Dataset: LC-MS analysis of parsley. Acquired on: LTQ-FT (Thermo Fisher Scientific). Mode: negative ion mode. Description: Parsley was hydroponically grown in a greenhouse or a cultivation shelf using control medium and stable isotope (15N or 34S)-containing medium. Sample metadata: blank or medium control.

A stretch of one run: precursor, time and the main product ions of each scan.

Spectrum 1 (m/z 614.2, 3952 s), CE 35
596.1 [65], 578.5 [48], 570.0 [31], 546.8 [28], 546.1 [37], 533.3 [22], 528.5 [34], 517.3 [100], 424.1 [32], 375.0 [25]

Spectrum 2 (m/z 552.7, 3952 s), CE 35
516.6 [8], 514.2 [16], 507.1 [17], 506.2 [9], 457.2 [26], 456.2 [100], 455.3 [17], 221.9 [58], 219.8 [25], 203.8 [11]

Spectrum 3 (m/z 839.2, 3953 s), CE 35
830.5 [6], 821.6 [7], 820.9 [100], 807.1 [22], 792.9 [19], 731.5 [29], 727.7 [11], 725.3 [11], 625.2 [10], 518.5 [21]

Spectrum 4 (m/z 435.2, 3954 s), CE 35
418.1 [15], 417.0 [37], 400.3 [10], 399.3 [25], 390.9 [16], 389.1 [100], 373.5 [14], 371.4 [17], 353.2 [49], 339.1 [26]

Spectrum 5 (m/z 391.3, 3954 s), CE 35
373.2 [36], 356.0 [7], 355.4 [7], 353.3 [4], 345.3 [100], 344.7 [11], 327.4 [17], 308.0 [7], 223.3 [5], 143.1 [4]

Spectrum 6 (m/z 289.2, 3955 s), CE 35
273.2 [3], 271.3 [100]

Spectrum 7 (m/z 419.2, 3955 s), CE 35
402.0 [9], 401.1 [39], 383.4 [8], 382.2 [7], 374.1 [6], 373.1 [100], 355.2 [44], 353.4 [6], 337.4 [9], 279.3 [5]

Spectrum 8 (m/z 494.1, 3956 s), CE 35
485.2 [8], 475.9 [11], 462.3 [7], 458.3 [60], 457.3 [58], 456.2 [100], 455.1 [17], 448.2 [8], 447.5 [17], 398.2 [10]

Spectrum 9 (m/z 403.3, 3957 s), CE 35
387.4 [6], 370.1 [4], 369.2 [3], 359.2 [100], 341.3 [25]

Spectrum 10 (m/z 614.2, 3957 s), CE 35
595.2 [48], 591.3 [100], 578.2 [26], 574.1 [33], 570.6 [43], 551.5 [43], 542.9 [51], 541.1 [29], 525.7 [25], 510.5 [26]

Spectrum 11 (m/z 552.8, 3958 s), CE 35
535.3 [10], 517.3 [6], 516.0 [30], 514.0 [13], 509.1 [8], 457.3 [19], 456.3 [100], 221.9 [50], 220.0 [12], 203.9 [13]

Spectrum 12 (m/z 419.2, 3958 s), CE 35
402.1 [4], 401.1 [28], 395.9 [4], 384.3 [19], 383.6 [12], 376.4 [6], 373.8 [5], 373.2 [100], 355.3 [69], 337.3 [6]

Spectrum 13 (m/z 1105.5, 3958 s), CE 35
1088.0 [100], 1086.2 [57], 1074.7 [30], 1073.6 [98], 971.6 [87]

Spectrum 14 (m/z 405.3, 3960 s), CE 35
387.4 [10], 370.2 [3], 369.3 [2], 359.2 [100], 341.4 [14]

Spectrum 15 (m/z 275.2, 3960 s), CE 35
259.2 [3], 257.2 [100]

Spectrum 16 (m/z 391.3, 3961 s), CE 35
376.7 [5], 374.0 [12], 373.0 [11], 356.1 [4], 355.4 [6], 346.2 [9], 345.2 [100], 329.1 [4], 327.3 [42], 301.3 [4]

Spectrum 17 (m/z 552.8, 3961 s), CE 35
535.0 [21], 516.2 [37], 514.4 [27], 506.2 [10], 457.3 [64], 456.2 [100], 403.4 [9], 221.9 [96], 219.9 [9], 203.8 [18]

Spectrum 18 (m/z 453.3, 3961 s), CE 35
436.0 [3], 435.4 [5], 434.7 [10], 430.2 [4], 407.3 [100], 357.4 [6], 337.2 [3], 305.0 [2], 240.9 [2], 201.0 [6]

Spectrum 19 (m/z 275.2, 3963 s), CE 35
259.2 [3], 257.2 [100]

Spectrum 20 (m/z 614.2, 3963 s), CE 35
604.6 [68], 594.5 [68], 569.7 [92], 549.4 [100], 542.4 [50], 533.2 [40], 517.9 [42], 438.7 [73], 357.0 [65], 351.4 [87]

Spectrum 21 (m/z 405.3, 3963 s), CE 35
390.1 [11], 389.2 [85], 362.8 [4], 361.2 [57], 343.3 [45], 329.3 [6], 312.0 [10], 311.0 [100], 293.1 [10], 290.9 [7]

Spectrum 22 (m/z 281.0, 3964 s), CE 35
281.2 [11], 265.0 [54], 263.7 [9], 263.0 [100], 260.2 [13], 245.1 [10], 237.1 [67], 234.9 [55], 196.1 [12], 149.2 [10]

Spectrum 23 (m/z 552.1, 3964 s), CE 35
516.2 [39], 514.2 [30], 509.0 [11], 506.2 [23], 476.5 [11], 456.2 [75], 455.2 [14], 221.9 [100], 219.8 [29], 203.8 [35]

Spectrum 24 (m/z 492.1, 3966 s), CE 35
474.1 [2], 473.3 [3], 468.7 [3], 456.2 [100], 455.2 [42], 454.2 [54], 446.3 [8], 445.4 [23], 407.0 [3]

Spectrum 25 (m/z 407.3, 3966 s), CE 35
390.1 [4], 389.2 [62], 371.9 [4], 371.2 [5], 361.2 [70], 343.4 [24], 335.4 [4], 312.0 [5], 311.0 [100], 292.9 [19]

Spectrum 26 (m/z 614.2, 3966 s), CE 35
596.9 [36], 595.9 [100], 578.0 [33], 570.0 [47], 568.1 [38], 545.7 [62], 518.0 [33], 482.5 [20], 452.6 [25], 234.7 [46]

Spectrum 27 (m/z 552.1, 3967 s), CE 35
534.2 [9], 516.3 [24], 514.2 [16], 506.4 [11], 458.6 [7], 456.3 [100], 455.1 [14], 454.2 [11], 221.9 [87], 203.9 [20]

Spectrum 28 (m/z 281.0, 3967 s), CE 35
265.1 [24], 263.0 [100], 238.9 [9], 237.0 [24], 234.9 [20], 223.2 [6], 207.3 [7], 163.1 [7], 162.2 [8], 159.9 [9]

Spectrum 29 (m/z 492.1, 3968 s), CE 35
475.1 [2], 456.3 [100], 455.2 [36], 454.2 [39], 446.4 [7], 445.4 [12]

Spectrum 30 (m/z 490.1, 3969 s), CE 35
454.2 [100], 452.2 [4], 444.4 [3], 443.7 [3]

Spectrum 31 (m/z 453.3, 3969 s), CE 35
453.0 [3], 444.8 [2], 435.1 [14], 421.3 [3], 417.0 [9], 415.2 [7], 409.6 [4], 407.4 [100], 385.2 [7], 200.9 [10]

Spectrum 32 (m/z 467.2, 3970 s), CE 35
458.7 [88], 450.3 [100], 449.1 [57], 423.7 [49], 422.7 [84], 421.5 [63], 420.6 [78], 409.0 [62], 403.4 [47], 311.4 [50]

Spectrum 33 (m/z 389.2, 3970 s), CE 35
372.4 [7], 371.3 [100], 353.1 [8], 343.1 [24], 303.3 [9], 289.2 [9], 261.2 [15], 233.2 [7], 227.4 [7], 218.8 [7]

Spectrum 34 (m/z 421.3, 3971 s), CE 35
403.3 [27], 384.5 [16], 375.4 [68], 374.7 [19], 357.4 [100], 341.3 [31], 339.2 [16], 325.4 [31], 321.4 [12], 241.1 [14]

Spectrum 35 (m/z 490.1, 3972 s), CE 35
454.4 [100], 453.7 [8], 444.2 [2], 443.3 [4]

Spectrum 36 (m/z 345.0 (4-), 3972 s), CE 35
327.4 [19], 309.3 [6], 301.0 [5], 281.1 [100]

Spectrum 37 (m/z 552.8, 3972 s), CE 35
535.1 [10], 516.3 [27], 514.3 [12], 506.2 [16], 457.4 [13], 456.3 [100], 454.3 [13], 221.9 [77], 220.0 [12], 203.8 [15]

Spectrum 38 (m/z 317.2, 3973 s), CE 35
301.3 [3], 299.2 [100], 271.0 [2]

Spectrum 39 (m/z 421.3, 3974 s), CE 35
403.2 [29], 402.6 [13], 386.3 [41], 384.8 [13], 377.4 [14], 375.0 [69], 357.3 [100], 339.3 [41], 325.5 [19], 269.4 [22]

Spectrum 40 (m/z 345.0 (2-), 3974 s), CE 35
327.3 [20], 309.3 [5], 283.4 [3], 281.0 [100]

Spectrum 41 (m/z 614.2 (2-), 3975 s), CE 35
613.9 [23], 605.0 [52], 595.7 [49], 585.5 [21], 577.7 [24], 568.1 [100], 517.7 [22], 397.5 [17], 395.3 [27], 261.5 [20]

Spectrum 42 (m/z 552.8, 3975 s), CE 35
535.3 [16], 534.5 [11], 516.2 [40], 514.4 [21], 508.4 [9], 457.1 [19], 456.2 [100], 454.2 [9], 221.8 [85], 203.7 [28]

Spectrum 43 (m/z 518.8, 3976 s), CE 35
501.4 [23], 499.1 [10], 483.2 [49], 482.1 [100], 480.3 [32], 475.3 [9], 472.3 [27], 455.3 [16], 446.3 [30], 411.3 [16]

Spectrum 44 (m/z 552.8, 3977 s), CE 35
516.4 [41], 515.6 [14], 514.2 [25], 506.4 [15], 457.2 [25], 456.2 [100], 454.4 [8], 221.9 [65], 219.8 [20], 203.8 [21]

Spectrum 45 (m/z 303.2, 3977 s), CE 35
285.2 [100], 259.0 [2]

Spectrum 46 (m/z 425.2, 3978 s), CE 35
407.3 [100], 405.4 [16], 394.5 [12], 389.4 [32], 387.3 [14], 380.9 [58], 380.2 [17], 379.4 [41], 353.3 [17], 293.0 [16]

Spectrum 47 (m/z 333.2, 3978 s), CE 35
315.3 [100], 299.4 [6], 297.2 [12], 287.0 [7], 271.3 [16], 268.6 [3], 255.3 [8], 236.9 [3]

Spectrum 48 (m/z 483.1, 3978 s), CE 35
465.3 [77], 464.4 [57], 447.2 [39], 446.2 [40], 438.7 [37], 437.3 [22], 436.6 [100], 408.3 [14], 402.9 [14], 347.9 [17]

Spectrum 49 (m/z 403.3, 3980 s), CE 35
397.4 [14], 393.7 [12], 385.2 [29], 367.1 [26], 365.4 [12], 357.2 [100], 339.3 [64], 307.0 [9], 287.2 [13], 247.0 [9]

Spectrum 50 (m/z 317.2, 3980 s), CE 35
301.4 [2], 299.3 [100], 273.0 [2], 271.0 [3], 255.3 [2], 222.0 [3]

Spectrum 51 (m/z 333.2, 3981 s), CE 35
315.2 [100], 299.2 [2], 297.2 [8], 289.1 [4], 287.0 [5], 271.2 [9], 268.5 [3], 255.3 [10], 237.0 [2]

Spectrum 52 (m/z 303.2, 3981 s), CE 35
287.3 [4], 285.2 [100]

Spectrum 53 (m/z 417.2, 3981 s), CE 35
399.2 [31], 381.3 [9], 373.2 [11], 371.1 [76], 357.5 [7], 355.3 [8], 353.2 [100], 345.3 [16], 327.0 [8], 217.1 [13]

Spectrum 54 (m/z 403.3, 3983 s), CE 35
399.2 [8], 385.3 [64], 376.0 [9], 375.2 [18], 368.1 [11], 367.2 [22], 359.4 [8], 357.2 [85], 339.2 [100], 271.5 [9]

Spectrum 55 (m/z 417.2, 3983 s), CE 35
400.0 [13], 399.2 [49], 381.2 [19], 374.1 [9], 371.2 [100], 353.3 [92], 345.0 [18], 335.2 [10], 233.3 [14], 217.3 [27]

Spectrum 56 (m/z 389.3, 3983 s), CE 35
373.5 [9], 371.4 [100], 359.0 [7], 353.3 [11], 344.9 [8], 343.2 [31], 327.4 [6], 325.4 [8], 289.4 [23], 233.4 [6]

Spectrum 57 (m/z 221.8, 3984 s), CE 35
221.9 [16], 206.2 [11], 205.1 [35], 203.9 [100], 201.2 [7], 186.0 [8], 184.0 [6], 178.2 [5], 177.1 [4], 164.2 [5]

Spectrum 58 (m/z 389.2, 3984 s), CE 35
373.3 [11], 372.3 [20], 371.3 [100], 370.6 [13], 353.3 [15], 343.3 [16], 331.2 [9], 325.4 [12], 289.2 [13], 247.3 [10]

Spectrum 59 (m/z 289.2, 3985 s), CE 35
271.2 [100]

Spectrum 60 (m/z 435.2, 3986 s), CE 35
420.3 [14], 417.5 [14], 400.1 [39], 389.0 [100], 371.2 [13], 355.5 [13], 329.6 [26], 321.4 [36], 299.4 [18], 289.2 [15]

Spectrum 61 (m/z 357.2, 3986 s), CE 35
341.2 [10], 339.3 [100], 323.5 [7], 313.0 [13], 310.9 [21], 295.2 [6], 285.2 [5], 263.2 [4], 257.1 [8], 213.1 [4]

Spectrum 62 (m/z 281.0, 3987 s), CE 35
266.2 [13], 265.2 [40], 264.0 [100], 263.1 [39], 262.1 [13], 249.4 [9], 238.0 [16], 236.0 [13], 113.1 [11], 87.1 [10]

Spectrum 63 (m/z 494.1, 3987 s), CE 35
475.8 [24], 458.2 [54], 457.2 [66], 456.2 [100], 455.2 [36], 450.3 [4], 449.3 [5], 448.4 [4], 447.5 [9], 410.0 [7]

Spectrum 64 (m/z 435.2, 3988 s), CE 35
420.3 [25], 417.0 [77], 401.5 [16], 400.4 [18], 399.4 [42], 389.2 [100], 371.2 [34], 366.9 [15], 353.4 [17], 321.3 [20]

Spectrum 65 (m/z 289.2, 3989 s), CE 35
273.2 [2], 271.2 [100]

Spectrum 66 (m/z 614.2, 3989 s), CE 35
605.0 [17], 603.8 [60], 596.3 [71], 595.5 [100], 574.4 [37], 573.0 [19], 570.2 [44], 568.9 [31], 568.1 [36], 435.0 [22]

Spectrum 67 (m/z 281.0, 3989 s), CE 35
266.0 [45], 265.0 [91], 263.9 [100], 263.1 [58], 251.0 [9], 246.0 [20], 244.0 [12], 237.3 [64], 236.0 [21], 169.1 [8]

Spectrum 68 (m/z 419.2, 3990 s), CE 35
401.0 [29], 384.2 [8], 382.9 [15], 381.3 [16], 373.2 [100], 355.2 [79], 337.3 [11], 335.1 [3], 305.1 [3], 164.6 [3]

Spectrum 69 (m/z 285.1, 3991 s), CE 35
269.2 [26], 268.3 [4], 267.2 [100], 248.3 [3], 241.2 [39], 239.0 [6], 225.2 [8], 223.3 [8], 207.6 [4], 93.0 [3]

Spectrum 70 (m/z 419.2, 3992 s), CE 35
404.3 [6], 401.3 [24], 375.9 [14], 374.9 [14], 373.3 [100], 372.7 [8], 365.3 [9], 355.4 [60], 337.4 [8], 203.1 [8]

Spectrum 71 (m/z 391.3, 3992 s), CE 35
374.8 [4], 372.8 [26], 347.4 [11], 345.3 [100], 337.2 [4], 331.6 [4], 327.3 [32], 322.9 [8], 291.2 [4], 273.4 [7]

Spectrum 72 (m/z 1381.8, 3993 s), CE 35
1344.7 [28], 1113.8 [100]

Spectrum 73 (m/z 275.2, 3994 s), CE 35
259.2 [3], 257.2 [100]

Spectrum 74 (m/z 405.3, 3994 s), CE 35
387.2 [5], 369.3 [2], 359.3 [100], 341.3 [26]

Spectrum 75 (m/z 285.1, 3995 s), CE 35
269.3 [21], 268.0 [5], 267.2 [100], 249.4 [5], 248.1 [5], 241.1 [48], 239.2 [4], 227.3 [3], 225.3 [12], 223.2 [9]

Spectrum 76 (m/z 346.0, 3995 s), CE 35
328.3 [8], 327.3 [39], 311.3 [3], 310.4 [5], 309.3 [5], 283.4 [9], 282.0 [100], 281.2 [20], 265.4 [2]

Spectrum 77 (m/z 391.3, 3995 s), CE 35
373.2 [18], 355.3 [16], 348.2 [5], 347.1 [8], 345.3 [100], 344.7 [10], 327.3 [36], 323.2 [6], 241.1 [9], 209.2 [4]

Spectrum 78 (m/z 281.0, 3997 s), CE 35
280.8 [7], 265.2 [42], 263.2 [100], 238.8 [6], 236.9 [44], 235.1 [27], 225.5 [8], 181.3 [4], 139.1 [9], 97.0 [6]

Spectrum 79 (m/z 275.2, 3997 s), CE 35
259.2 [2], 257.2 [100]

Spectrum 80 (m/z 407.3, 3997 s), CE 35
389.9 [10], 389.3 [96], 372.2 [6], 363.2 [5], 361.3 [73], 343.4 [25], 327.2 [10], 312.0 [21], 311.0 [100], 293.1 [21]

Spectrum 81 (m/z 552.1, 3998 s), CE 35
516.2 [16], 514.5 [16], 509.4 [5], 507.9 [6], 506.2 [8], 456.3 [100], 454.2 [8], 221.9 [77], 219.9 [5], 203.9 [13]

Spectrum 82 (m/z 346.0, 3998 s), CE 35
328.4 [10], 327.3 [56], 309.4 [4], 302.0 [3], 301.2 [4], 299.2 [2], 283.4 [10], 282.0 [100], 281.0 [19], 243.3 [2]

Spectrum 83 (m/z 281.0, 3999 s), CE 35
281.1 [14], 266.6 [6], 265.1 [100], 263.0 [93], 253.1 [8], 237.1 [35], 234.8 [10], 208.9 [14], 187.1 [20], 131.1 [13]

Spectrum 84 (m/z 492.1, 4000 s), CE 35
474.0 [6], 456.3 [100], 455.4 [39], 454.2 [53], 445.5 [16], 407.1 [4]

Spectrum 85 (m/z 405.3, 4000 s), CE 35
389.3 [100], 378.9 [4], 363.0 [7], 361.3 [46], 360.6 [7], 343.4 [20], 329.3 [11], 311.9 [6], 311.0 [89], 293.0 [10]

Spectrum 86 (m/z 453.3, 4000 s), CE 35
439.3 [4], 436.2 [4], 435.1 [11], 417.3 [7], 416.7 [2], 408.8 [4], 407.4 [100], 357.0 [3], 200.8 [3]

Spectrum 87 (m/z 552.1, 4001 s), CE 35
543.2 [7], 535.3 [9], 534.2 [7], 516.5 [13], 515.9 [9], 514.3 [6], 506.1 [12], 456.3 [100], 221.9 [28], 203.8 [11]

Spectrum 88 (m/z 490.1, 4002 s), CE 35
472.8 [3], 454.3 [100], 444.2 [6]

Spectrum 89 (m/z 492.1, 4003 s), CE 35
473.8 [4], 456.4 [100], 455.4 [29], 454.3 [50], 446.2 [11], 445.2 [20], 407.1 [5]

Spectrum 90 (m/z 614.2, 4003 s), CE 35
605.0 [15], 603.6 [17], 596.1 [100], 578.2 [20], 569.0 [16], 567.8 [35], 541.8 [15], 540.8 [21], 499.4 [22], 487.9 [29]

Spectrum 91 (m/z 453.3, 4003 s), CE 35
453.1 [3], 439.2 [4], 435.0 [5], 407.4 [100], 372.3 [2], 334.1 [2], 305.0 [2]

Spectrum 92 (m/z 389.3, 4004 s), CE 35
371.3 [100], 353.3 [12], 345.5 [17], 343.3 [36], 331.0 [10], 293.1 [10], 289.3 [8], 281.1 [7], 275.1 [12], 261.2 [13]

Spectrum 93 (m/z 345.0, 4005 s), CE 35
327.4 [4], 281.0 [100]

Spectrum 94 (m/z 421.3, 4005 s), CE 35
386.2 [57], 385.2 [19], 377.2 [15], 375.4 [65], 374.4 [17], 357.3 [100], 341.5 [25], 339.4 [27], 325.5 [69], 321.3 [12]

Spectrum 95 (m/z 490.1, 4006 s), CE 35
454.3 [100], 452.3 [4]

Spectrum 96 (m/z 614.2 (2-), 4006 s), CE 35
614.1 [82], 596.5 [60], 591.2 [100], 584.5 [34], 578.1 [30], 569.7 [32], 558.8 [42], 546.3 [32], 311.0 [29], 283.0 [43]

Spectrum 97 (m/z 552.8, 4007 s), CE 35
534.4 [16], 516.1 [29], 507.2 [9], 457.4 [44], 456.2 [100], 455.2 [21], 454.2 [11], 221.9 [68], 221.1 [14], 203.8 [14]

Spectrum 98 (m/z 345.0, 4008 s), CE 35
327.3 [6], 281.1 [100]

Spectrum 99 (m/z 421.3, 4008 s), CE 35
404.0 [8], 403.4 [33], 395.4 [11], 393.1 [8], 386.2 [35], 375.2 [64], 373.5 [10], 357.5 [100], 339.2 [73], 325.4 [42]

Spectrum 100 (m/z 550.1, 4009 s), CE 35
531.8 [7], 514.2 [34], 466.0 [4], 462.2 [5], 460.2 [7], 454.3 [100], 219.8 [58], 201.8 [12], 166.7 [3], 160.9 [3]
